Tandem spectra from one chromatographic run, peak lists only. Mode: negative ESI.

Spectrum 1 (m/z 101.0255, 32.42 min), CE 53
| mz | norm. int. |
| --- | --- |
| 53.6476 | 999 |
| 54.1488 | 907 |
| 56.6038 | 926 |
| 59.1400 | 784 |

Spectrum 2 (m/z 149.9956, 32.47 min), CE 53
| mz | norm. int. |
| --- | --- |
| 54.5131 | 842 |
| 64.3732 | 837 |
| 73.3957 | 950 |
| 75.9258 | 986 |
| 96.1055 | 900 |
| 98.2350 | 869 |
| 105.3420 | 915 |
| 117.8857 | 981 |
| 137.7685 | 999 |

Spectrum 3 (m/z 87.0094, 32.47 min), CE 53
| mz | norm. int. |
| --- | --- |
| 51.8839 | 915 |
| 58.3347 | 801 |
| 79.4443 | 999 |

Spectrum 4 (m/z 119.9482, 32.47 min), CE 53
| mz | norm. int. |
| --- | --- |
| 56.5904 | 48 |
| 61.9883 | 999 |
| 71.9195 | 52 |
| 73.1545 | 54 |
| 91.9752 | 55 |
| 110.8398 | 62 |
| 112.1758 | 56 |
| 112.3399 | 60 |

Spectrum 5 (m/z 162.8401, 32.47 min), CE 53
| mz | norm. int. |
| --- | --- |
| 53.2569 | 708 |
| 58.9171 | 509 |
| 86.0465 | 659 |
| 150.2477 | 615 |
| 162.8403 | 999 |

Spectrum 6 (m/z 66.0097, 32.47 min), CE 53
| mz | norm. int. |
| --- | --- |
| 50.8115 | 53 |
| 66.0097 | 999 |

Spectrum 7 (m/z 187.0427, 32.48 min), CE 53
| mz | norm. int. |
| --- | --- |
| 52.0233 | 705 |
| 82.9317 | 817 |
| 99.9922 | 999 |
| 181.1809 | 944 |

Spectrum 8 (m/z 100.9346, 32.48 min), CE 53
| mz | norm. int. |
| --- | --- |
| 63.8638 | 653 |
| 65.0511 | 618 |
| 65.3062 | 717 |
| 80.3182 | 810 |
| 93.1578 | 765 |
| 100.9346 | 999 |

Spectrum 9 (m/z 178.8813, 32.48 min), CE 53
| mz | norm. int. |
| --- | --- |
| 63.4457 | 899 |
| 76.8524 | 908 |
| 159.2608 | 999 |

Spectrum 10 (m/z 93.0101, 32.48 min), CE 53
| mz | norm. int. |
| --- | --- |
| 65.0142 | 447 |
| 81.7336 | 518 |
| 82.6261 | 454 |
| 93.0105 | 999 |

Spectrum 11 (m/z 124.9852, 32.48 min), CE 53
| mz | norm. int. |
| --- | --- |
| 61.9882 | 999 |
| 68.9601 | 601 |
| 90.9576 | 582 |

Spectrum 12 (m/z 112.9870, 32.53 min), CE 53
| mz | norm. int. |
| --- | --- |
| 52.6362 | 210 |
| 59.1932 | 211 |
| 60.0434 | 213 |
| 65.6520 | 283 |
| 68.9959 | 999 |
| 86.0430 | 204 |
| 97.4117 | 232 |
| 103.3148 | 220 |

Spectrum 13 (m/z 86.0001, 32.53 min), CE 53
| mz | norm. int. |
| --- | --- |
| 53.7893 | 258 |
| 54.0634 | 258 |
| 86.0002 | 999 |

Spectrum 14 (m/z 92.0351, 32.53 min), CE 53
| mz | norm. int. |
| --- | --- |
| 57.5943 | 246 |
| 76.1321 | 320 |
| 92.0353 | 999 |

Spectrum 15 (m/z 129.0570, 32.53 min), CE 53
| mz | norm. int. |
| --- | --- |
| 55.9312 | 657 |
| 61.0855 | 656 |
| 84.9436 | 999 |
| 98.1066 | 716 |
| 100.1374 | 786 |

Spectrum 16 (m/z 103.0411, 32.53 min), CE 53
| mz | norm. int. |
| --- | --- |
| 54.6400 | 855 |
| 60.4507 | 750 |
| 90.2176 | 992 |
| 96.2638 | 999 |

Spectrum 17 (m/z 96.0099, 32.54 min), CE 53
| mz | norm. int. |
| --- | --- |
| 54.0664 | 316 |
| 61.8207 | 311 |
| 68.0142 | 999 |
| 80.7494 | 417 |
| 91.9745 | 527 |

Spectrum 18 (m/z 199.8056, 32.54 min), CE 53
| mz | norm. int. |
| --- | --- |
| 60.9196 | 700 |
| 62.9962 | 679 |
| 162.8388 | 999 |
| 191.0473 | 956 |

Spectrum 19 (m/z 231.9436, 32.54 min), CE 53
| mz | norm. int. |
| --- | --- |
| 61.9884 | 999 |
| 66.9042 | 461 |
| 71.0497 | 487 |
| 76.0159 | 463 |
| 91.9748 | 688 |
| 114.8810 | 526 |
| 120.1521 | 533 |
| 120.9318 | 514 |
| 213.8474 | 488 |

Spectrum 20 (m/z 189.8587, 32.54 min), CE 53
| mz | norm. int. |
| --- | --- |
| 72.6173 | 775 |
| 94.5667 | 810 |
| 102.0808 | 862 |
| 130.9877 | 843 |
| 162.5438 | 773 |
| 163.2326 | 999 |

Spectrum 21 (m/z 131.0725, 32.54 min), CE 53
| mz | norm. int. |
| --- | --- |
| 71.6486 | 892 |
| 73.3364 | 881 |
| 74.1914 | 884 |
| 80.2345 | 845 |
| 84.4499 | 999 |
| 84.5857 | 766 |
| 87.6130 | 918 |
| 115.6676 | 859 |
| 125.0981 | 946 |

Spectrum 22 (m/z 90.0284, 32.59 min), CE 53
| mz | norm. int. |
| --- | --- |
| 53.1944 | 293 |
| 55.0575 | 377 |
| 69.6976 | 377 |
| 75.6154 | 337 |
| 90.0284 | 999 |

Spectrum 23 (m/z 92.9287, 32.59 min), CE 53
| mz | norm. int. |
| --- | --- |
| 53.1104 | 561 |
| 61.6321 | 430 |
| 64.6307 | 446 |
| 65.0145 | 999 |
| 66.1787 | 419 |
| 73.7098 | 585 |
| 92.9287 | 519 |

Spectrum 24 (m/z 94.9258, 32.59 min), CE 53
| mz | norm. int. |
| --- | --- |
| 51.0596 | 832 |
| 56.0376 | 792 |
| 58.0729 | 898 |
| 60.0310 | 799 |
| 63.0130 | 999 |
| 64.8974 | 994 |
| 70.0086 | 715 |
| 83.8829 | 863 |
| 85.8905 | 833 |
| 91.0393 | 772 |

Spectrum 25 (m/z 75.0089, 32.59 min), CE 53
| mz | norm. int. |
| --- | --- |
| 63.9598 | 965 |
| 73.4167 | 946 |
| 75.0089 | 999 |

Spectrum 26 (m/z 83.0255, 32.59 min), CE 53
| mz | norm. int. |
| --- | --- |
| 56.3424 | 211 |
| 59.8311 | 237 |
| 66.6262 | 238 |
| 68.9089 | 243 |
| 83.0256 | 999 |

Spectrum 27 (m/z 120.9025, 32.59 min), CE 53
| mz | norm. int. |
| --- | --- |
| 58.7546 | 757 |
| 61.8755 | 924 |
| 65.9984 | 866 |
| 68.0683 | 866 |
| 87.6569 | 999 |

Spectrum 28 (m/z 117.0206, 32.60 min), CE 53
| mz | norm. int. |
| --- | --- |
| 64.8783 | 113 |
| 73.0295 | 253 |
| 73.7653 | 132 |
| 74.7305 | 127 |
| 75.8027 | 134 |
| 81.5734 | 140 |
| 99.3151 | 135 |
| 99.9269 | 999 |

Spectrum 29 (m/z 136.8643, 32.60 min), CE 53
| mz | norm. int. |
| --- | --- |
| 93.0355 | 999 |
| 130.8435 | 540 |
| 136.8638 | 844 |

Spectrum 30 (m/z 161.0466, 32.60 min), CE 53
| mz | norm. int. |
| --- | --- |
| 64.7772 | 722 |
| 81.1425 | 693 |
| 85.2974 | 817 |
| 98.4542 | 748 |
| 111.7727 | 725 |
| 116.8283 | 999 |
| 134.2190 | 751 |
| 138.2843 | 925 |

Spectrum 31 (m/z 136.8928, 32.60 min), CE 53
| mz | norm. int. |
| --- | --- |
| 78.1125 | 870 |
| 86.9426 | 787 |
| 89.0038 | 849 |
| 99.9268 | 999 |
| 131.0435 | 814 |
| 131.1103 | 849 |

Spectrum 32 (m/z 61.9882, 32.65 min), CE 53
| mz | norm. int. |
| --- | --- |
| 61.9883 | 999 |

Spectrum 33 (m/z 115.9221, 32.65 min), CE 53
| mz | norm. int. |
| --- | --- |
| 53.3624 | 816 |
| 55.4467 | 728 |
| 55.8705 | 769 |
| 59.6430 | 805 |
| 65.8636 | 836 |
| 85.2700 | 999 |
| 102.1629 | 941 |

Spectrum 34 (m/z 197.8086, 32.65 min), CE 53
| mz | norm. int. |
| --- | --- |
| 58.4688 | 493 |
| 148.4133 | 632 |
| 162.8400 | 999 |
| 195.1678 | 549 |

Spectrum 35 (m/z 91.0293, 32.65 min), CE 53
| mz | norm. int. |
| --- | --- |
| 51.7831 | 999 |
| 53.2072 | 841 |

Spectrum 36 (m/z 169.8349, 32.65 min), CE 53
| mz | norm. int. |
| --- | --- |
| 65.9775 | 379 |
| 105.1146 | 429 |
| 134.8659 | 999 |
| 154.3060 | 498 |

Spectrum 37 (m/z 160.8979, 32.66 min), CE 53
| mz | norm. int. |
| --- | --- |
| 52.0844 | 999 |
| 56.6554 | 762 |
| 70.4968 | 894 |
| 139.0796 | 972 |

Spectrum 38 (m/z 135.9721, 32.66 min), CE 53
| mz | norm. int. |
| --- | --- |
| 57.4536 | 892 |
| 57.5123 | 839 |
| 67.8691 | 999 |
| 91.6604 | 979 |

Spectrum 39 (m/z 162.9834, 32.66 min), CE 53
| mz | norm. int. |
| --- | --- |
| 73.9764 | 928 |
| 91.9752 | 976 |
| 95.0218 | 999 |

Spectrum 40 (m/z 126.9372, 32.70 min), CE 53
| mz | norm. int. |
| --- | --- |
| 51.4190 | 447 |
| 55.6091 | 508 |
| 59.5206 | 447 |
| 63.0037 | 434 |
| 67.2876 | 487 |
| 82.9463 | 999 |
| 89.5181 | 461 |
| 91.6730 | 499 |

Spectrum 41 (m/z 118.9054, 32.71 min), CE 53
| mz | norm. int. |
| --- | --- |
| 57.2912 | 837 |
| 62.7813 | 890 |
| 70.3880 | 854 |
| 82.0979 | 870 |
| 88.4350 | 999 |
| 92.2846 | 872 |
| 99.9265 | 985 |

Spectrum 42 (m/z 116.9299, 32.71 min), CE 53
| mz | norm. int. |
| --- | --- |
| 52.8531 | 131 |
| 65.7741 | 163 |
| 76.4547 | 140 |
| 99.9270 | 999 |
| 116.9300 | 678 |

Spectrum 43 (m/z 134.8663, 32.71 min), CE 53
| mz | norm. int. |
| --- | --- |
| 91.9747 | 510 |
| 99.9268 | 331 |
| 134.8666 | 999 |

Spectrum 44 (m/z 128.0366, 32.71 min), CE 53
| mz | norm. int. |
| --- | --- |
| 58.7446 | 699 |
| 63.2201 | 734 |
| 69.1864 | 709 |
| 74.2313 | 684 |
| 90.0977 | 741 |
| 100.7639 | 999 |

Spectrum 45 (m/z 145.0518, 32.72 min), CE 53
| mz | norm. int. |
| --- | --- |
| 50.9161 | 643 |
| 113.9806 | 999 |
| 127.8804 | 938 |
| 132.0247 | 915 |

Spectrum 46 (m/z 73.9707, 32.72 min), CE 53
| mz | norm. int. |
| --- | --- |
| 53.5804 | 999 |

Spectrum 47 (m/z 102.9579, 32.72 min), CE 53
| mz | norm. int. |
| --- | --- |
| 63.0618 | 829 |
| 81.0416 | 999 |
| 95.0746 | 881 |
| 95.8872 | 989 |

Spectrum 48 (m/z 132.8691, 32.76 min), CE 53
| mz | norm. int. |
| --- | --- |
| 60.6923 | 371 |
| 63.8536 | 301 |
| 64.1860 | 323 |
| 72.9755 | 378 |
| 86.5570 | 372 |
| 86.6818 | 368 |
| 103.7940 | 376 |
| 132.8690 | 999 |

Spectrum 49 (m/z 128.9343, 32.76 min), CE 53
| mz | norm. int. |
| --- | --- |
| 58.4439 | 891 |
| 60.6271 | 904 |
| 64.3167 | 850 |
| 71.1018 | 848 |
| 84.4399 | 999 |
| 105.9938 | 974 |

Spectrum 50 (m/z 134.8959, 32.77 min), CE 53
| mz | norm. int. |
| --- | --- |
| 93.5681 | 305 |
| 125.1371 | 375 |
| 134.8962 | 999 |

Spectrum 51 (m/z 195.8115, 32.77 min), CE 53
| mz | norm. int. |
| --- | --- |
| 54.0974 | 329 |
| 62.8580 | 324 |
| 69.6724 | 442 |
| 74.0110 | 399 |
| 102.3561 | 376 |
| 114.3277 | 435 |
| 160.8433 | 999 |

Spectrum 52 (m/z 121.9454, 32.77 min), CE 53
| mz | norm. int. |
| --- | --- |
| 52.4779 | 153 |
| 56.3354 | 154 |
| 61.9882 | 999 |
| 71.6767 | 155 |
| 75.1368 | 176 |
| 77.5739 | 159 |
| 106.1475 | 181 |

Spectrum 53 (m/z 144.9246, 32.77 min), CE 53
| mz | norm. int. |
| --- | --- |
| 54.0131 | 672 |
| 62.0124 | 603 |
| 83.0505 | 999 |
| 94.9533 | 786 |
| 122.0161 | 846 |

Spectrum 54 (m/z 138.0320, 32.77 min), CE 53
| mz | norm. int. |
| --- | --- |
| 50.3099 | 693 |
| 54.2733 | 879 |
| 69.0356 | 801 |
| 76.0799 | 850 |
| 94.7375 | 999 |
| 95.5266 | 869 |
| 98.2161 | 990 |
| 121.4811 | 847 |

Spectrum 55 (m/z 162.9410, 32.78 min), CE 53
| mz | norm. int. |
| --- | --- |
| 51.6090 | 886 |
| 76.3175 | 979 |
| 88.6154 | 999 |

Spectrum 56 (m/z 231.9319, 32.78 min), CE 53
| mz | norm. int. |
| --- | --- |
| 57.2972 | 496 |
| 61.9882 | 999 |
| 74.0363 | 461 |
| 91.9728 | 675 |
| 98.4608 | 539 |
| 125.3424 | 588 |

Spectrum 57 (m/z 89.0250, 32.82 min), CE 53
| mz | norm. int. |
| --- | --- |
| 71.0139 | 36 |
| 87.0094 | 20 |
| 89.0250 | 999 |

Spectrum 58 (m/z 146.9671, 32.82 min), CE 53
| mz | norm. int. |
| --- | --- |
| 61.9883 | 999 |

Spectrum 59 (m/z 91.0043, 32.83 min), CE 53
| mz | norm. int. |
| --- | --- |
| 57.3740 | 891 |
| 58.1328 | 811 |
| 60.5575 | 976 |
| 61.8461 | 749 |
| 62.1290 | 959 |
| 62.7634 | 868 |
| 65.8119 | 895 |
| 69.7925 | 999 |

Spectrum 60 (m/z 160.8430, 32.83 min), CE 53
| mz | norm. int. |
| --- | --- |
| 65.9623 | 615 |
| 79.9917 | 617 |
| 91.9755 | 809 |
| 160.8438 | 999 |

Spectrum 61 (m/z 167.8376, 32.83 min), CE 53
| mz | norm. int. |
| --- | --- |
| 50.1151 | 265 |
| 58.3386 | 327 |
| 58.7964 | 284 |
| 61.1712 | 295 |
| 70.8161 | 312 |
| 74.3224 | 367 |
| 107.7652 | 435 |
| 119.8409 | 382 |
| 122.2949 | 367 |
| 132.8692 | 999 |

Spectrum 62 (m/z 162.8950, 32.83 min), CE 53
| mz | norm. int. |
| --- | --- |
| 56.0827 | 539 |
| 61.9883 | 574 |
| 79.9882 | 597 |
| 91.9752 | 999 |
| 99.0952 | 777 |
| 117.9703 | 719 |
| 160.1622 | 665 |

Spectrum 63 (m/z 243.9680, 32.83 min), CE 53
| mz | norm. int. |
| --- | --- |
| 50.4476 | 388 |
| 51.1026 | 368 |
| 99.9267 | 999 |
| 195.0853 | 458 |

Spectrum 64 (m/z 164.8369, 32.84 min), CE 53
| mz | norm. int. |
| --- | --- |
| 51.3157 | 607 |
| 60.1450 | 672 |
| 66.5183 | 999 |
| 90.8337 | 622 |
| 113.9192 | 713 |

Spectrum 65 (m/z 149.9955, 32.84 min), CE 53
| mz | norm. int. |
| --- | --- |
| 66.1109 | 783 |
| 78.4866 | 962 |
| 131.5624 | 999 |

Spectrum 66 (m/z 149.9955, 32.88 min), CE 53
| mz | norm. int. |
| --- | --- |
| 92.0398 | 577 |
| 126.1002 | 502 |
| 127.0604 | 519 |
| 149.9956 | 999 |

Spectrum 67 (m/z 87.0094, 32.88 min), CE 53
| mz | norm. int. |
| --- | --- |
| 57.7796 | 926 |
| 63.6299 | 999 |
| 65.4338 | 957 |
| 72.5035 | 939 |

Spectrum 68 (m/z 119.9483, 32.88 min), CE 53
| mz | norm. int. |
| --- | --- |
| 58.3173 | 40 |
| 61.9882 | 999 |
| 63.9486 | 35 |
| 86.3970 | 42 |

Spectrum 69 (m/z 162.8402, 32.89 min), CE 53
| mz | norm. int. |
| --- | --- |
| 51.3121 | 472 |
| 54.4600 | 437 |
| 56.2992 | 428 |
| 61.9882 | 999 |
| 70.9477 | 498 |
| 113.1989 | 517 |

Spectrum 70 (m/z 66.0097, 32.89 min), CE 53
| mz | norm. int. |
| --- | --- |
| 50.9139 | 79 |
| 53.9907 | 58 |
| 66.0098 | 999 |

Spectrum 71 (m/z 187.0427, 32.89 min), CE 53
| mz | norm. int. |
| --- | --- |
| 50.3191 | 799 |
| 55.7030 | 768 |
| 66.3282 | 959 |
| 73.8044 | 955 |
| 85.8051 | 988 |
| 108.9891 | 977 |
| 149.6138 | 999 |

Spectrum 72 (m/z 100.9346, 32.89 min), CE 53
| mz | norm. int. |
| --- | --- |
| 55.5807 | 999 |
| 65.9185 | 972 |
| 74.8964 | 983 |

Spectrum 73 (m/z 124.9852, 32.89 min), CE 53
| mz | norm. int. |
| --- | --- |
| 59.6121 | 477 |
| 61.9882 | 999 |
| 69.2607 | 593 |
| 85.7953 | 486 |
| 91.9733 | 664 |

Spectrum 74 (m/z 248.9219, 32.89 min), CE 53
| mz | norm. int. |
| --- | --- |
| 61.7065 | 757 |
| 90.8363 | 783 |
| 161.0816 | 932 |
| 217.9017 | 999 |
| 239.7233 | 936 |

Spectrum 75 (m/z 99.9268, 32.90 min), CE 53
| mz | norm. int. |
| --- | --- |
| 52.9196 | 999 |
| 55.5404 | 870 |
| 60.1283 | 942 |

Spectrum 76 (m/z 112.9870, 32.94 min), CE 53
| mz | norm. int. |
| --- | --- |
| 55.1733 | 201 |
| 61.4786 | 208 |
| 62.9187 | 236 |
| 64.0005 | 213 |
| 65.6918 | 215 |
| 68.9958 | 999 |
| 74.1751 | 255 |
| 93.5861 | 244 |
| 109.4897 | 282 |

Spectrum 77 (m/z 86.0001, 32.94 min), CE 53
| mz | norm. int. |
| --- | --- |
| 65.8555 | 313 |
| 70.1969 | 288 |
| 86.0002 | 999 |

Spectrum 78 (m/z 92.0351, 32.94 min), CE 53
| mz | norm. int. |
| --- | --- |
| 57.3014 | 494 |
| 66.7383 | 505 |
| 70.2230 | 478 |
| 87.1035 | 518 |
| 92.0352 | 999 |

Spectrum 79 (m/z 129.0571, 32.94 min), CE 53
| mz | norm. int. |
| --- | --- |
| 54.7982 | 408 |
| 56.3039 | 391 |
| 59.1254 | 427 |
| 73.9990 | 388 |
| 79.3691 | 476 |
| 84.9437 | 999 |
| 100.2715 | 544 |
| 118.2555 | 497 |

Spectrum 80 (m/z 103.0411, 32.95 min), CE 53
| mz | norm. int. |
| --- | --- |
| 54.6020 | 999 |
| 64.1138 | 841 |
| 65.7149 | 867 |
| 68.0800 | 917 |
| 75.0119 | 951 |
| 78.1230 | 970 |
| 80.7248 | 934 |

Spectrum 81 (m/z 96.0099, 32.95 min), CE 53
| mz | norm. int. |
| --- | --- |
| 58.4999 | 364 |
| 66.1465 | 351 |
| 68.0142 | 999 |
| 89.6916 | 423 |
| 91.0775 | 406 |
| 91.0833 | 457 |

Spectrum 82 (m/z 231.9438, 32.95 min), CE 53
| mz | norm. int. |
| --- | --- |
| 61.9882 | 999 |
| 84.0818 | 598 |
| 99.9259 | 618 |
| 185.0650 | 659 |
| 218.1880 | 601 |

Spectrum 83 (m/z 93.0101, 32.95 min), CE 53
| mz | norm. int. |
| --- | --- |
| 50.8975 | 616 |
| 51.8468 | 606 |
| 91.0823 | 632 |
| 93.0100 | 999 |

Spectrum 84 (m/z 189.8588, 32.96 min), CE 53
| mz | norm. int. |
| --- | --- |
| 61.9884 | 999 |
| 63.2813 | 529 |
| 68.2749 | 665 |
| 85.5666 | 534 |
| 144.0052 | 584 |

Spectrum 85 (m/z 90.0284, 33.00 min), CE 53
| mz | norm. int. |
| --- | --- |
| 53.8983 | 195 |
| 60.0128 | 202 |
| 90.0285 | 999 |

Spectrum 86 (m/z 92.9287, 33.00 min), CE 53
| mz | norm. int. |
| --- | --- |
| 55.7901 | 648 |
| 55.9208 | 812 |
| 65.0146 | 999 |

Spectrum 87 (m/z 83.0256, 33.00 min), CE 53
| mz | norm. int. |
| --- | --- |
| 50.1051 | 282 |
| 51.7952 | 341 |
| 77.5018 | 372 |
| 80.5408 | 351 |
| 83.0255 | 999 |

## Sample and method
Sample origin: Rattus norvegicus
Acquired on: Thermo Q Exactive Orbitrap
Run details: dose: 15 mg/kg/day; treatment: fluoxetine; time: 3 weeks treatment; health: chronic social isolation (depression model); material: serum; chromatography: HILIC; SeQuant ZIC-HILIC (150 x 2.1mm,5um)
Dataset: Potential serum metabolite markers and predictive features of depressive-like behavior and effective fluoxetine treatment in chronically socially isolated rats
